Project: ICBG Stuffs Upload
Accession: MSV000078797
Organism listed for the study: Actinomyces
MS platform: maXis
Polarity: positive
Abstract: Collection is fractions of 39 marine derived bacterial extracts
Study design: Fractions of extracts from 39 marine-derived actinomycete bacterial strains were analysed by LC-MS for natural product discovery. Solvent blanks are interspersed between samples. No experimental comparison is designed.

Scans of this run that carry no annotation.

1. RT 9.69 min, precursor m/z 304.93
209.87 396
227.88 431
237.88 330
239.89 269
245.89 690
255.90 254
261.91 279
263.91 999
264.91 406
265.91 274

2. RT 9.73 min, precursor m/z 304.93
59.42 259
128.95 243
182.38 239
198.93 218
209.88 320
227.88 999
227.91 235
237.88 295
263.91 939
281.91 271

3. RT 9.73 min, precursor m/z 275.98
161.77 302
166.93 400
167.92 377
168.93 420
183.91 448
198.93 999
212.92 349
216.94 528
234.95 976
252.97 405

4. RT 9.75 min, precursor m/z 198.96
116.93 696
122.95 397
138.95 607
140.96 817
156.97 701
158.97 364
174.98 375
174.98 999
175.97 392
176.98 453

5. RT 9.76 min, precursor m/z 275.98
167.91 407
168.92 523
183.91 563
185.93 482
186.94 552
195.91 349
198.93 929
216.94 999
234.95 947
235.95 488

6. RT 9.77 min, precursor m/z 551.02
115.96 999
145.79 388
155.00 395
262.48 402
270.92 402
318.88 395
320.47 431
335.28 489
401.30 474
463.78 431

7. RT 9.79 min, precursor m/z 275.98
168.93 403
182.91 393
183.91 999
186.93 348
198.93 949
213.93 462
216.94 373
234.95 999
236.95 557
252.97 343

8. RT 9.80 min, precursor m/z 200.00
48.54 277
120.95 717
122.95 456
125.94 310
138.96 739
140.96 765
156.97 999
174.98 798
175.97 396
176.98 652

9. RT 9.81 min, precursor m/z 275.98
177.91 305
182.92 233
183.91 330
185.92 432
198.93 472
199.93 392
216.94 389
234.95 999
235.95 381
252.96 356

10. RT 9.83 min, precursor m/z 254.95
165.90 475
183.91 699
184.91 468
185.93 475
198.92 955
203.94 543
208.93 518
210.92 406
216.94 887
234.95 999

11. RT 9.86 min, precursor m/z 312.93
161.10 490
219.13 592
243.31 638
245.90 564
258.90 721
263.91 435
276.91 453
294.91 999
296.91 472
310.88 444

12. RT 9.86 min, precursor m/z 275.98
168.92 331
178.92 288
180.92 209
183.91 288
185.93 232
186.94 261
198.93 456
234.95 999
236.95 314
252.96 224

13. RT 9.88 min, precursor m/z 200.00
87.56 337
91.16 360
120.95 563
122.95 662
140.96 715
156.97 999
158.97 447
170.97 459
174.98 558
176.98 447

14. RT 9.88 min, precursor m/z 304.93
171.38 200
187.83 200
227.88 306
228.89 257
237.88 197
239.87 236
245.89 204
250.90 183
263.91 999
265.90 197

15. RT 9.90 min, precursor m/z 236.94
111.04 380
161.95 425
167.91 850
172.97 410
174.98 477
183.91 656
198.93 999
203.93 403
211.90 500
234.94 544

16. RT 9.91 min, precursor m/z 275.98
168.92 525
183.91 829
194.90 314
198.93 726
199.94 500
216.94 412
217.94 433
232.93 309
234.95 999
235.96 510

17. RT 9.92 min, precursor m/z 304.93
184.48 318
209.87 290
225.89 295
227.89 659
237.88 482
244.93 307
245.89 482
258.90 329
263.91 999
290.93 318

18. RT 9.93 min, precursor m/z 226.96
58.04 285
96.08 295
100.93 330
104.96 280
117.58 305
138.96 418
156.98 359
174.98 999
184.97 694
194.47 310

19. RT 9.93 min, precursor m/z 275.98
150.91 290
167.92 352
183.92 285
198.93 749
199.93 348
201.92 303
208.92 580
216.94 999
234.95 776
235.95 303

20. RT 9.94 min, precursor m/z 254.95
149.91 263
168.92 377
183.91 842
186.94 384
198.93 370
201.93 444
203.93 277
216.94 323
234.95 999
252.95 416

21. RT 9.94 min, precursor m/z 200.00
117.94 469
120.95 475
122.95 657
138.96 420
139.96 397
140.96 811
156.97 696
158.97 999
174.98 441
176.97 524

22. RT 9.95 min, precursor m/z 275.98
158.92 232
165.90 304
168.92 344
180.91 248
183.91 284
198.93 824
213.92 265
216.94 490
234.95 999
270.91 232

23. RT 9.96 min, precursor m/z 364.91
132.90 497
136.02 301
170.84 363
232.16 307
281.41 296
305.86 999
306.85 536
315.86 502
323.87 458
324.87 296

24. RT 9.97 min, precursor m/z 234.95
106.96 438
165.91 349
166.96 404
168.92 363
174.99 500
180.93 335
183.91 999
187.00 370
200.95 404
234.95 547
